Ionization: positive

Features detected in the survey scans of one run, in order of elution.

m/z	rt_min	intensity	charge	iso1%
134.045	0.95	4.0e1	-	-
485.119	0.95	3.4e1	-	-
740.175	0.95	3.3e1	-	-
367.104	0.95	3.1e1	-	-
354.102	0.95	2.5e1	-	-
120.066	0.95	2.0e1	-	-
836.129	0.96	5.3e1	-	-
874.081	0.96	3.9e1	-	-
332.135	0.96	2.5e1	-	-
397.046	0.96	2.3e1	-	-
495.014	0.97	3.8e1	-	-
1239.174	0.98	4.5e1	-	-
185.011	0.98	4.1e1	-	-
174.892	0.99	2.7e1	-	-
264.019	1.00	2.7e1	-	-
184.077	1.00	1.6e1	-	-
1033.005	1.01	1.8e1	-	-
463.069	1.01	2.5e1	-	-
212.840	1.01	2.0e1	-	-
593.000	1.01	1.9e1	-	-
230.991	1.01	1.8e1	-	-
532.970	1.01	1.6e1	-	-
307.077	1.01	1.4e1	-	-
433.013	1.01	1.3e1	-	-
738.160	1.02	2.2e1	-	-
189.042	1.03	1.4e1	-	-
369.902	1.03	1.2e1	-	-
489.195	1.03	1.1e1	-	-
836.119	1.04	2.0e1	-	-
261.043	1.05	3.0e1	-	-
494.013	1.06	1.6e1	-	-
134.043	1.06	1.6e1	-	-
304.145	1.06	1.2e1	-	-
205.955	1.08	1.6e1	-	-
349.980	1.08	1.0e1	-	-
334.968	1.10	1.5e1	-	-
244.997	1.10	1.4e1	-	-
102.057	1.10	1.1e1	-	-
141.960	1.11	2.1e1	-	-
143.957	1.11	1.5e1	-	-
264.021	1.11	1.5e1	-	-
322.969	1.12	1.9e1	-	-
280.949	1.12	1.8e1	-	-
116.069	1.12	1.0e1	-	-
227.019	1.12	2.7e1	-	-
243.988	1.12	1.3e1	-	-
347.969	1.12	1.2e1	-	-
382.078	1.14	5.8e1	-	-
205.950	1.14	2.0e1	-	-
230.986	1.14	1.4e1	-	-
141.019	1.14	1.1e1	-	-
463.059	1.14	1.0e1	-	-
321.967	1.15	1.4e1	-	-
113.021	1.15	1.1e1	-	-
543.131	1.16	3.3e1	-	-
125.023	1.16	1.4e1	-	-
277.028	1.17	3.9e1	-	-
157.014	1.17	2.7e1	-	-
362.994	1.17	2.4e1	-	-
169.013	1.19	3.9e1	-	-
365.100	1.19	3.2e1	-	-
148.062	1.19	3.2e1	-	-
139.028	1.19	1.0e1	-	-
141.963	1.20	2.9e1	-	-
130.966	1.20	1.5e1	-	-
139.031	1.25	1.0e1	-	-
275.994	1.26	1.8e1	-	-
227.017	1.26	1.8e1	-	-
141.962	1.27	3.2e1	-	-
247.041	1.27	3.2e1	-	-
514.123	1.27	2.5e1	-	-
174.080	1.27	1.5e1	-	-
152.057	1.28	2.7e1	-	-
396.034	1.28	2.2e1	-	-
129.013	1.29	1.2e1	-	-
138.055	1.29	1.2e1	-	-
101.022	1.29	1.2e1	-	-
157.015	1.32	2.1e1	-	-
115.037	1.32	1.4e1	-	-
136.062	1.33	4.7e1	-	-
112.052	1.33	2.6e1	-	-
115.045	1.33	1.5e1	-	-
189.036	1.34	1.6e1	-	-
158.964	1.36	3.0e1	-	-
193.925	1.36	1.1e1	-	-
128.953	1.37	2.0e1	-	-
189.041	1.37	1.3e1	-	-
113.966	1.39	2.6e1	-	-
191.020	1.40	1.6e1	-	-
130.049	1.40	1.7e1	-	-
152.055	1.40	1.5e1	-	-
231.007	1.41	2.6e1	-	-
104.052	1.42	2.9e1	-	-
246.985	1.42	1.4e1	-	-
433.985	1.43	1.3e1	-	-
123.059	1.44	1.2e1	-	-
141.962	1.45	4.0e1	-	-
419.964	1.46	1.7e1	-	-
464.994	1.46	1.2e1	-	-
256.127	1.46	1.1e1	-	-
261.059	1.47	2.9e1	-	-
157.016	1.47	2.4e1	-	-
307.075	1.47	1.9e1	-	-
287.968	1.47	1.6e1	-	-
463.985	1.47	1.3e1	-	-
158.961	1.48	3.0e1	-	-
113.966	1.48	1.7e1	-	-
170.013	1.49	1.1e1	-	-
125.024	1.50	4.4e1	-	-
449.965	1.51	5.5e1	-	-
450.980	1.51	4.7e1	1	41
143.954	1.51	1.4e1	-	-
443.957	1.51	1.3e1	-	-
123.007	1.51	1.2e1	-	-
405.983	1.51	4.8e1	-	-
462.973	1.51	3.9e1	-	-
394.987	1.51	2.6e1	-	-
113.024	1.52	4.2e1	-	-
143.032	1.52	4.1e1	-	-
141.020	1.52	4.1e1	-	-
222.065	1.52	3.4e1	-	-
452.988	1.52	2.2e1	-	-
175.027	1.52	2.2e1	-	-
148.060	1.53	2.1e1	-	-
289.982	1.53	1.2e1	-	-
445.980	1.53	1.1e1	-	-
157.014	1.56	4.7e1	-	-
261.057	1.56	2.5e1	-	-
440.980	1.56	5.0e1	-	-
111.009	1.56	4.9e1	1	12
230.994	1.56	4.0e1	-	-
439.989	1.56	2.6e1	-	-
147.032	1.56	2.0e1	-	-
185.004	1.56	2.0e1	-	-
230.990	1.57	3.2e1	-	-
229.157	1.61	3.3e1	-	-
256.130	1.66	1.3e1	-	-
128.953	1.67	2.6e1	-	-
338.093	1.68	1.3e1	-	-
228.969	1.70	3.0e1	-	-
130.048	1.70	2.7e1	-	-
348.070	1.73	2.3e1	-	-
229.033	1.73	1.3e1	-	-
524.197	1.73	1.0e1	1	20
138.999	1.75	1.3e1	-	-
170.083	1.76	3.7e1	-	-
187.107	1.77	1.2e1	-	-
127.041	1.77	1.2e1	-	-
141.960	1.78	5.2e1	-	-
246.140	1.78	1.5e1	-	-
147.043	1.78	2.3e1	-	-
292.132	1.78	1.5e1	-	-
121.066	1.79	5.2e1	-	-
645.178	1.79	3.4e1	-	-
152.063	1.79	1.6e1	-	-
696.088	1.80	3.6e1	-	-
313.574	1.80	1.9e1	-	-
323.082	1.81	5.8e1	-	-
538.129	1.81	2.6e1	-	-
292.023	1.83	1.3e1	-	-
229.156	1.84	5.0e1	-	-
186.956	1.84	1.1e1	-	-
159.032	1.85	1.1e1	-	-
113.965	1.87	3.8e1	-	-
322.085	1.87	3.7e1	-	-
261.051	1.88	2.1e1	-	-
205.118	1.88	2.0e1	-	-
119.049	1.89	4.7e1	-	-
355.078	1.89	3.5e1	-	-
666.075	1.89	3.1e1	-	-
298.567	1.89	2.1e1	-	-
269.162	1.89	5.7e1	-	-
213.984	1.89	2.5e1	-	-
260.157	1.90	2.9e1	-	-
247.126	1.91	4.4e1	-	-
217.955	1.91	3.0e1	-	-
170.046	1.92	4.2e1	-	-
145.965	1.92	1.4e1	-	-
189.121	1.93	2.7e1	-	-
169.014	1.94	4.1e1	-	-
142.051	1.94	2.5e1	-	-
169.010	1.94	2.5e1	-	-
349.078	1.95	3.6e1	-	-
145.014	1.95	1.4e1	-	-
462.252	1.97	2.9e1	-	-
114.973	1.97	1.0e1	-	-
260.161	1.98	4.5e1	-	-
130.966	2.00	3.6e1	-	-
128.954	2.00	3.2e1	-	-
702.138	2.00	1.8e1	-	-
113.963	2.01	3.9e1	-	-
780.313	2.04	4.4e1	-	-
116.072	2.04	3.0e1	-	-
193.128	2.05	1.2e1	-	-
128.955	2.08	3.2e1	-	-
143.963	2.08	1.0e1	-	-
141.963	2.09	3.9e1	-	-
348.064	2.10	2.1e1	-	-
261.148	2.11	3.7e1	-	-
241.153	2.11	2.5e1	-	-
428.021	2.11	1.1e1	-	-
184.062	2.12	4.3e1	-	-
171.029	2.12	1.5e1	-	-
335.167	2.13	2.0e1	-	-
114.970	2.14	1.2e1	-	-
355.069	2.14	1.1e1	-	-
353.075	2.16	1.2e1	-	-
141.962	2.18	4.9e1	-	-
186.957	2.18	2.3e1	-	-
481.108	2.19	2.3e1	-	-
145.048	2.19	1.7e1	-	-
143.959	2.19	1.1e1	-	-
261.143	2.21	4.8e1	-	-
268.100	2.22	1.8e1	-	-
150.056	2.23	3.4e1	-	-
304.152	2.23	1.3e1	-	-
201.129	2.25	1.1e1	-	-
186.959	2.27	2.4e1	-	-
151.097	2.27	1.3e1	-	-
141.056	2.32	1.5e1	-	-
141.958	2.34	3.8e1	-	-
145.927	2.34	1.0e1	-	-
141.961	2.38	5.1e1	-	-
243.049	2.38	1.9e1	-	-
115.965	2.38	1.5e1	-	-
114.969	2.38	1.3e1	-	-
113.965	2.39	5.4e1	-	-
186.955	2.39	2.1e1	-	-
179.051	2.40	2.2e1	-	-
318.164	2.41	2.5e1	-	-
111.022	2.43	2.0e1	-	-
111.983	2.43	1.3e1	-	-
321.094	2.44	1.7e1	-	-
376.174	2.44	1.6e1	-	-
169.051	2.44	3.0e1	-	-
130.968	2.48	5.6e1	-	-
186.958	2.48	2.2e1	-	-
114.972	2.49	1.6e1	-	-
338.101	2.50	2.0e1	-	-
116.070	2.50	1.4e1	-	-
452.167	2.50	1.3e1	-	-
219.967	2.53	4.9e1	-	-
149.060	2.55	5.7e1	-	-
103.054	2.55	5.4e1	-	-
107.052	2.55	2.9e1	-	-
322.212	2.55	2.4e1	-	-
452.173	2.55	2.2e1	-	-
107.047	2.56	1.8e1	-	-
120.876	2.56	1.1e1	-	-
745.372	2.58	2.6e1	1	42
111.019	2.59	1.4e1	-	-
137.061	2.60	5.3e1	-	-
179.067	2.60	3.9e1	-	-
186.959	2.60	2.1e1	-	-
348.177	2.60	1.3e1	-	-
113.963	2.60	5.8e1	-	-
344.084	2.60	3.0e1	-	-
338.102	2.60	2.6e1	-	-
312.130	2.60	1.3e1	-	-
434.156	2.62	5.0e1	-	-
369.097	2.62	1.2e1	-	-
215.137	2.63	1.3e1	-	-
369.999	2.66	4.9e1	-	-
169.051	2.66	2.3e1	-	-
213.161	2.66	1.2e1	-	-
371.003	2.66	2.7e1	-	-
157.131	2.66	1.3e1	-	-
227.099	2.67	2.2e1	-	-
217.102	2.68	2.3e1	-	-
171.066	2.68	2.2e1	-	-
110.019	2.70	1.1e1	-	-
202.111	2.71	3.3e1	-	-
309.094	2.71	1.3e1	-	-
422.161	2.72	3.2e1	-	-
111.022	2.73	3.3e1	-	-
201.122	2.74	1.5e1	-	-
132.099	2.74	1.2e1	-	-
141.960	2.75	3.7e1	-	-
281.150	2.75	3.6e1	-	-
279.135	2.75	3.4e1	-	-
186.958	2.75	2.2e1	-	-
111.981	2.75	1.4e1	-	-
115.965	2.76	1.2e1	-	-
422.156	2.77	1.5e1	-	-
308.090	2.78	5.7e1	-	-
143.118	2.78	1.3e1	-	-
159.030	2.79	3.1e1	-	-
242.148	2.79	2.3e1	-	-
158.082	2.79	1.6e1	-	-
169.979	2.83	1.4e1	-	-
303.104	2.83	1.1e1	-	-
159.030	2.86	3.2e1	-	-
132.103	2.86	3.1e1	-	-
189.126	2.88	3.3e1	-	-
288.196	2.90	1.9e1	-	-
344.178	2.90	1.1e1	-	-
111.020	2.91	2.5e1	-	-
128.952	2.92	4.5e1	-	-
229.155	2.93	2.3e1	-	-
335.112	2.93	2.3e1	-	-
350.064	2.94	1.7e1	-	-
186.958	2.96	2.8e1	-	-
111.985	2.97	1.2e1	-	-
261.133	3.02	1.8e1	-	-
139.026	3.02	1.8e1	-	-
145.932	3.02	1.2e1	-	-
114.967	3.06	1.6e1	-	-
128.949	3.07	3.9e1	-	-
112.955	3.07	1.3e1	-	-
197.996	3.09	2.2e1	-	-
145.933	3.10	1.5e1	-	-
116.070	3.10	1.3e1	-	-
406.052	3.12	1.1e1	-	-
157.086	3.13	3.5e1	-	-
700.152	3.15	4.9e1	-	-
115.966	3.15	1.4e1	-	-
154.989	3.16	1.2e1	-	-
186.956	3.17	2.7e1	-	-
288.189	3.17	1.7e1	-	-
128.950	3.19	4.3e1	-	-
623.218	3.19	2.7e1	-	-
261.142	3.19	2.4e1	-	-
130.969	3.20	3.8e1	-	-
237.081	3.20	2.1e1	-	-
146.060	3.20	3.9e1	-	-
192.067	3.20	2.2e1	-	-
114.971	3.22	1.1e1	-	-
207.066	3.23	4.7e1	-	-
443.032	3.23	2.5e1	-	-
140.046	3.23	2.0e1	-	-
295.167	3.24	2.6e1	-	-
165.058	3.24	1.8e1	-	-
111.987	3.24	1.6e1	-	-
159.966	3.24	1.1e1	-	-
111.019	3.25	2.4e1	-	-
115.966	3.25	1.4e1	-	-
158.001	3.25	1.1e1	-	-
115.963	3.26	1.1e1	-	-
727.210	3.28	2.1e1	-	-
128.954	3.31	4.4e1	-	-
111.979	3.31	1.8e1	-	-
139.028	3.31	1.2e1	-	-
171.065	3.32	3.5e1	-	-
441.093	3.34	3.0e1	-	-
100.508	3.35	1.0e1	-	-
730.167	3.36	3.5e1	-	-
573.256	3.36	3.1e1	-	-
227.171	3.36	1.8e1	-	-
209.152	3.37	1.4e1	-	-
111.021	3.42	3.2e1	-	-
186.959	3.42	2.0e1	-	-
147.046	3.42	1.3e1	-	-
141.960	3.43	4.3e1	-	-
111.986	3.43	1.7e1	-	-
339.113	3.44	1.5e1	-	-
114.970	3.45	1.4e1	-	-
145.930	3.46	1.2e1	-	-
156.963	3.47	1.1e1	-	-
381.116	3.48	1.8e1	-	-
186.955	3.48	2.5e1	-	-
583.151	3.49	1.4e1	-	-
583.170	3.50	1.9e1	-	-
158.007	3.50	1.1e1	-	-
186.960	3.51	2.8e1	-	-
141.959	3.53	3.6e1	-	-
112.015	3.53	1.3e1	-	-
112.959	3.53	1.3e1	-	-
371.156	3.53	1.0e1	-	-
127.078	3.55	2.1e1	-	-
117.091	3.56	3.6e1	-	-
457.113	3.56	2.7e1	-	-
594.797	3.56	2.3e1	2	65
377.177	3.58	1.9e1	-	-
145.931	3.59	1.3e1	-	-
139.023	3.59	1.3e1	-	-
115.964	3.59	1.4e1	-	-
680.057	3.60	2.7e1	-	-
582.891	3.60	2.5e1	-	-
338.546	3.60	2.0e1	-	-
732.022	3.60	1.2e1	-	-
436.172	3.61	5.4e1	-	-
1162.299	3.61	4.6e1	-	-
1215.206	3.61	4.3e1	-	-
607.601	3.61	3.9e1	2	110
694.075	3.61	2.7e1	-	-
609.107	3.61	1.7e1	-	-
681.072	3.61	1.6e1	-	-
629.130	3.61	1.5e1	-	-
579.139	3.62	5.2e1	-	-
437.185	3.63	1.4e1	-	-
439.189	3.64	3.6e1	-	-
171.992	3.64	1.2e1	-	-
391.104	3.66	2.1e1	-	-
114.973	3.66	1.1e1	-	-
444.214	3.67	2.4e1	-	-
111.019	3.68	2.9e1	-	-
141.962	3.69	3.2e1	-	-
565.148	3.69	1.0e1	-	-
139.024	3.70	1.2e1	-	-
243.050	3.71	4.9e1	-	-
